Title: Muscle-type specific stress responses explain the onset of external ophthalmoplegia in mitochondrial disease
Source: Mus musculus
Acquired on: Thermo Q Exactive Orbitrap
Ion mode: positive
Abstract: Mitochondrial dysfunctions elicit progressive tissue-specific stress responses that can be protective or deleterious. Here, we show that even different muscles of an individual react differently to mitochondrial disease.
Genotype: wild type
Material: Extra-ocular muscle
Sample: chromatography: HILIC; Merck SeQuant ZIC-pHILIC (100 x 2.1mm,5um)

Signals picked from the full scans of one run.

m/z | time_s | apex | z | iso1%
102.091 | 683 | 4.8e5 | - | -
132.118 | 684 | 2.1e6 | - | -
271.104 | 684 | 1.8e6 | - | -
158.151 | 684 | 1.2e6 | - | -
198.185 | 684 | 3.1e5 | - | -
133.082 | 686 | 1.7e6 | - | -
198.053 | 686 | 9.1e5 | - | -
115.069 | 686 | 3.6e5 | - | -
59.073 | 686 | 2.4e5 | - | -
198.087 | 687 | 1.1e6 | - | -
181.108 | 687 | 7.7e5 | - | -
355.011 | 687 | 5.7e5 | - | -
247.093 | 687 | 3.9e5 | - | -
357.008 | 687 | 3.2e5 | - | -
69.034 | 688 | 1.5e6 | - | -
61.040 | 688 | 7.9e5 | - | -
315.158 | 688 | 6.8e5 | - | -
259.059 | 688 | 5.8e5 | - | -
69.045 | 688 | 5.2e5 | - | -
348.070 | 688 | 4.3e5 | - | -
174.087 | 688 | 3.8e5 | - | -
234.134 | 688 | 3.1e5 | - | -
278.080 | 688 | 2.6e5 | - | -
82.065 | 688 | 2.5e5 | - | -
252.108 | 689 | 1.2e6 | - | -
128.071 | 689 | 8.3e5 | - | -
68.050 | 689 | 3.5e5 | - | -
104.099 | 689 | 2.7e5 | - | -
168.123 | 689 | 2.4e5 | - | -
82.053 | 690 | 9.5e5 | - | -
245.061 | 690 | 9.1e5 | - | -
297.119 | 690 | 8.9e5 | 1 | 26
664.170 | 690 | 3.1e5 | - | -
62.230 | 690 | 2.8e5 | - | -
315.130 | 691 | 1.9e6 | - | -
116.034 | 691 | 1.4e6 | - | -
274.092 | 691 | 8.9e5 | - | -
136.062 | 691 | 7.4e5 | - | -
316.133 | 691 | 7.3e5 | - | -
275.053 | 691 | 6.6e5 | - | -
